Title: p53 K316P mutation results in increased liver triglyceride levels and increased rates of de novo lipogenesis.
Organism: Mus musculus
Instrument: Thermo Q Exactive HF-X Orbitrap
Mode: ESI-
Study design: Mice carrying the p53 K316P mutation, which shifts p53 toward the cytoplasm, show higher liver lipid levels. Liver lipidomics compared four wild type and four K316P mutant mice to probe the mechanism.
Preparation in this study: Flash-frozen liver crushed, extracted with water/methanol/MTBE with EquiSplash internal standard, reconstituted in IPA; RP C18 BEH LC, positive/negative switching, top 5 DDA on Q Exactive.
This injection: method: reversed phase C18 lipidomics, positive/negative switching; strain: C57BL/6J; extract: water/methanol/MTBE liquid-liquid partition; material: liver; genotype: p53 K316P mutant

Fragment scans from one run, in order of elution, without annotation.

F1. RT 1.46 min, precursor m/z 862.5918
635.3291 [783] / 331.2631 [688] / 294.8260 [705] / 213.0143 [999] / 175.0688 [795] / 107.0500 [658] / 94.9652 [824] / 60.9847 [817] / 60.9818 [914]

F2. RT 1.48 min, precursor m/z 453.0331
453.0338 [999] / 374.3336 [92] / 213.0144 [434] / 158.1901 [78] / 143.0107 [310]

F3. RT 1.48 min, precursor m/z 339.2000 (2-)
339.1996 [999] / 302.1875 [46] / 216.6797 [42] / 216.6422 [25] / 189.9145 [26] / 183.0110 [89] / 166.6213 [28] / 154.3441 [24] / 137.3772 [26] / 118.2745 [24] / 97.8745 [26] / 78.0488 [30] / 66.4127 [23] / 55.6177 [23]

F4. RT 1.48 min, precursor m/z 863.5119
646.3004 [419] / 546.9925 [384] / 459.4349 [430] / 213.0144 [999] / 178.0857 [363] / 60.9840 [557]

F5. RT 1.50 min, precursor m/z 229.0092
229.0091 [999]

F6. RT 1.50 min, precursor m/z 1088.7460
1088.7507 [435] / 893.6176 [369] / 572.1835 [337] / 449.4576 [330] / 282.1821 [347] / 256.2047 [357] / 225.1608 [349] / 197.1284 [999] / 155.0818 [643] / 143.1180 [530]

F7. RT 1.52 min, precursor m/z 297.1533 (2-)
297.1531 [999] / 276.9889 [30] / 256.9843 [42] / 217.2482 [47] / 184.0199 [21] / 183.0117 [98] / 89.4338 [11] / 79.1885 [12] / 70.9501 [12] / 70.6119 [12] / 60.6929 [15]

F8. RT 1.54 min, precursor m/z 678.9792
453.2999 [270] / 305.1727 [249] / 194.9091 [238] / 166.9921 [999] / 77.9975 [229] / 60.9886 [489] / 55.0805 [225]

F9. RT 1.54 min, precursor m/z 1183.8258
883.6763 [284] / 302.1961 [424] / 225.2099 [288] / 216.4999 [999] / 151.4351 [234] / 83.2769 [264]

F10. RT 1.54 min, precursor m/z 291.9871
291.9874 [946] / 228.0250 [999] / 217.1647 [100] / 112.9556 [27] / 77.9642 [29] / 63.0169 [27]

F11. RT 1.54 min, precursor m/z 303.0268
282.9815 [323] / 276.0640 [96] / 262.9919 [125] / 257.0212 [999] / 254.9842 [110] / 217.1657 [165] / 216.9888 [192] / 79.9563 [131] / 63.9604 [109]

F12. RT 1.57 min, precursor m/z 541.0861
497.0916 [999] / 406.6977 [146] / 220.9192 [142] / 215.2180 [129] / 215.1012 [656] / 215.0764 [307] / 213.0139 [881] / 141.0298 [128] / 60.8981 [305] / 59.9618 [128]

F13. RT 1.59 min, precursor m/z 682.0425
682.0409 [494] / 453.0318 [999] / 387.0186 [353] / 267.7933 [376] / 213.0151 [430] / 80.8707 [334] / 60.9831 [816]

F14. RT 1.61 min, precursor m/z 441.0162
441.0152 [999] / 420.9949 [72] / 357.3935 [68] / 305.1331 [63] / 304.3392 [52] / 302.1909 [110] / 96.9591 [140] / 96.1255 [60]

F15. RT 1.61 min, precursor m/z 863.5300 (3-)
435.0271 [999] / 302.1927 [851]

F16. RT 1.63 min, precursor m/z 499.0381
453.0338 [999] / 353.6518 [144] / 302.2310 [241] / 206.7737 [159]

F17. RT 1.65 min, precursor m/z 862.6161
823.3004 [301] / 302.1884 [596] / 213.0137 [999] / 143.0825 [251] / 71.9789 [282] / 60.9835 [568]

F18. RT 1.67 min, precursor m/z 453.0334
453.0333 [999] / 403.7296 [84] / 302.2263 [93] / 213.0135 [559] / 143.0101 [241]

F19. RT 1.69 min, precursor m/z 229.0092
229.0091 [999]

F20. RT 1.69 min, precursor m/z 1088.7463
1088.7416 [464] / 705.1222 [335] / 508.3523 [327] / 256.2012 [358] / 239.1741 [271] / 197.1293 [999] / 186.1239 [354] / 155.0819 [521] / 144.1026 [291] / 143.1181 [477]

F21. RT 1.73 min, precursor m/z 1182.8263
648.2965 [506] / 512.4629 [574] / 302.2340 [999] / 161.8699 [459] / 142.0524 [467]

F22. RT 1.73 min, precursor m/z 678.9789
344.9452 [244] / 166.9913 [999] / 162.2000 [228] / 124.9464 [212] / 105.0969 [234]

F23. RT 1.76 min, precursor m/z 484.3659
484.3649 [116] / 257.7106 [48] / 251.0204 [48] / 187.0971 [999] / 169.0873 [54] / 125.0963 [659] / 115.9071 [45]

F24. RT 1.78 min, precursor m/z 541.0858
497.0960 [999] / 421.3672 [85] / 335.9745 [80] / 301.6863 [85] / 221.2235 [93] / 215.1096 [155] / 215.0847 [617] / 213.0140 [574] / 60.8987 [160]

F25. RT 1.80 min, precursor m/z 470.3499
470.3505 [174] / 354.7971 [79] / 173.0813 [999] / 111.0806 [740] / 87.8689 [74]

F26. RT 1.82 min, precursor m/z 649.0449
649.0450 [999] / 435.0193 [210] / 178.0059 [161] / 169.9252 [158] / 131.9964 [147] / 60.9826 [426]

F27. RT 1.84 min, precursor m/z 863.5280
271.0264 [359] / 213.0146 [999] / 123.9281 [295] / 75.8982 [294] / 69.9432 [312] / 60.9841 [394] / 60.9812 [399]

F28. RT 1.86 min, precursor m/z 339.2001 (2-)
339.2002 [999] / 331.8973 [20] / 318.9858 [29] / 290.9858 [30] / 278.9868 [40] / 215.6099 [107] / 215.5846 [29] / 183.0116 [95] / 165.8449 [20] / 146.9373 [32] / 75.2551 [21] / 60.8211 [42]

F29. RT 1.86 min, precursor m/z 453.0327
453.0356 [999] / 427.1544 [120] / 413.1866 [83] / 381.1030 [77] / 282.1981 [92] / 213.0142 [568] / 143.0108 [273] / 139.8346 [78] / 86.9996 [93] / 60.9876 [135] / 60.9844 [86]

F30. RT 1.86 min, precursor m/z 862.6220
750.6454 [124] / 701.0995 [111] / 566.8044 [122] / 287.0862 [102] / 287.0485 [122] / 266.1244 [119] / 230.2507 [118] / 214.8350 [999] / 213.0139 [167] / 142.1334 [95] / 60.9834 [230]
